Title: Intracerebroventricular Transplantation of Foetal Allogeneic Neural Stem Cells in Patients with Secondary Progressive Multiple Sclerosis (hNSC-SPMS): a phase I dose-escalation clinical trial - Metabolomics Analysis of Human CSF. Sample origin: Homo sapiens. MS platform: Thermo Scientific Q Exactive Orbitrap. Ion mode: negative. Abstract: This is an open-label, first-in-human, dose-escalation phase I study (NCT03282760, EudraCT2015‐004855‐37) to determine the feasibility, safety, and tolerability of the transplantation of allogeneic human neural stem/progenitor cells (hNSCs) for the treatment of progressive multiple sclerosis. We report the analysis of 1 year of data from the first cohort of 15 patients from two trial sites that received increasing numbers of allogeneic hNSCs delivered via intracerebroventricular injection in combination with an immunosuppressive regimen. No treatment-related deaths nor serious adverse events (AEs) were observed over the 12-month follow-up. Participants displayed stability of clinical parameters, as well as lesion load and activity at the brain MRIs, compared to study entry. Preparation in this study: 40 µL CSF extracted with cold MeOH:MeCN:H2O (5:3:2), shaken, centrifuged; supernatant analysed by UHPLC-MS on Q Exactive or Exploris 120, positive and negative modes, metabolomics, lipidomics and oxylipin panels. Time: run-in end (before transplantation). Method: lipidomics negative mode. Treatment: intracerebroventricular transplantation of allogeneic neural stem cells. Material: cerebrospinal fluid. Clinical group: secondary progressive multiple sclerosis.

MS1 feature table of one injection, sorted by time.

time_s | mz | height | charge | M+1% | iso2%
113 | 407.2655 | 8.4e3 | - | - | -
113 | 313.6566 | 3.4e4 | - | - | -
113 | 349.0555 | 2.7e4 | - | - | -
113 | 297.5812 | 2.1e4 | - | - | -
113 | 344.9990 | 1.2e4 | - | - | -
113 | 168.0017 | 1.1e4 | - | - | -
113 | 144.0555 | 7.7e3 | - | - | -
114 | 301.0058 | 1.0e5 | 1 | 22 | 13
114 | 312.4981 | 2.5e4 | - | - | -
114 | 374.0999 | 1.6e4 | - | - | -
114 | 296.5107 | 1.6e4 | - | - | -
114 | 489.2494 | 1.5e4 | - | - | -
114 | 242.0384 | 1.1e4 | - | - | -
114 | 245.1507 | 2.1e4 | - | - | -
114 | 333.2283 | 1.8e4 | - | - | -
114 | 312.5066 | 1.5e4 | - | - | -
114 | 499.0725 | 1.4e4 | - | - | -
114 | 217.0753 | 1.2e4 | - | - | -
114 | 295.2282 | 1.2e4 | - | - | -
114 | 375.0964 | 1.1e4 | - | - | -
114 | 158.8577 | 9.4e3 | - | - | -
114 | 243.0356 | 8.5e3 | - | - | -
114 | 284.9914 | 8.3e3 | - | - | -
114 | 277.1842 | 6.6e4 | - | - | -
114 | 499.0903 | 2.3e4 | - | - | -
114 | 126.9037 | 1.6e4 | - | - | -
114 | 351.0520 | 1.4e4 | - | - | -
114 | 208.0973 | 1.2e4 | - | - | -
114 | 240.1353 | 1.1e4 | - | - | -
114 | 269.0133 | 1.0e4 | - | - | -
114 | 143.0814 | 9.9e3 | - | - | -
114 | 429.0194 | 9.6e3 | - | - | -
115 | 135.0470 | 4.2e4 | - | - | -
115 | 302.0229 | 1.9e4 | - | - | -
115 | 142.0862 | 1.2e4 | - | - | -
115 | 595.1215 | 1.2e4 | - | - | -
115 | 405.2858 | 1.2e4 | - | - | -
115 | 156.9800 | 1.1e4 | - | - | -
115 | 227.1075 | 1.3e4 | - | - | -
115 | 202.1442 | 1.1e4 | - | - | -
115 | 214.0980 | 1.0e4 | - | - | -
115 | 136.0504 | 9.9e3 | - | - | -
115 | 185.1288 | 9.2e3 | - | - | -
115 | 134.0599 | 8.6e3 | - | - | -
116 | 337.2059 | 2.9e4 | - | - | -
116 | 282.1827 | 1.0e4 | - | - | -
116 | 237.1357 | 9.7e3 | - | - | -
116 | 285.0266 | 9.3e3 | - | - | -
116 | 322.1775 | 1.5e4 | - | - | -
116 | 140.0817 | 1.2e4 | - | - | -
116 | 187.1332 | 1.1e4 | - | - | -
117 | 241.1192 | 1.3e4 | - | - | -
117 | 218.1295 | 1.2e4 | - | - | -
117 | 127.0500 | 1.1e4 | - | - | -
117 | 218.9987 | 1.1e4 | - | - | -
117 | 527.0201 | 9.0e3 | - | - | -
118 | 307.1915 | 1.0e5 | 1 | 23 | -
118 | 391.0194 | 2.0e4 | - | - | -
118 | 249.1356 | 1.5e4 | - | - | -
118 | 236.1042 | 1.5e4 | - | - | -
118 | 278.1880 | 1.5e4 | - | - | -
118 | 239.0230 | 2.6e4 | - | - | -
118 | 286.2027 | 1.1e4 | - | - | -
118 | 204.1234 | 9.9e3 | - | - | -
118 | 469.0877 | 1.0e5 | 1 | 50 | -
118 | 309.1745 | 9.8e4 | 1 | 27 | -
118 | 210.0658 | 6.9e4 | - | - | -
118 | 247.0312 | 6.0e4 | - | - | -
118 | 280.9818 | 4.8e4 | - | - | -
118 | 210.0703 | 4.0e4 | - | - | -
118 | 222.6793 | 3.6e4 | - | - | -
118 | 193.0351 | 3.4e4 | - | - | -
118 | 207.0874 | 3.3e4 | - | - | -
118 | 153.0021 | 2.6e4 | - | - | -
118 | 211.0460 | 2.4e4 | - | - | -
118 | 133.9847 | 1.8e4 | - | - | -
118 | 177.9673 | 1.8e4 | - | - | -
118 | 263.1402 | 1.5e4 | - | - | -
118 | 283.2282 | 1.4e4 | - | - | -
119 | 164.8205 | 9.4e4 | - | - | -
119 | 247.0438 | 8.1e4 | - | - | -
119 | 225.0615 | 6.4e4 | - | - | -
119 | 152.9671 | 5.7e4 | - | - | -
119 | 387.0973 | 5.7e4 | - | - | -
119 | 211.0634 | 5.5e4 | - | - | -
119 | 169.0337 | 3.3e4 | - | - | -
119 | 147.0292 | 3.1e4 | - | - | -
119 | 209.0302 | 3.1e4 | - | - | -
119 | 179.0193 | 2.0e4 | - | - | -
119 | 151.9873 | 1.8e4 | - | - | -
119 | 297.1821 | 1.3e4 | - | - | -
119 | 156.9799 | 1.3e4 | - | - | -
119 | 509.0097 | 5.4e4 | - | - | -
119 | 457.0642 | 4.8e4 | - | - | -
119 | 479.1086 | 3.5e4 | - | - | -
119 | 184.0972 | 3.4e4 | - | - | -
119 | 281.9799 | 2.7e4 | - | - | -
119 | 228.9659 | 2.6e4 | - | - | -
119 | 284.9916 | 2.2e4 | - | - | -
119 | 519.1035 | 1.6e4 | - | - | -
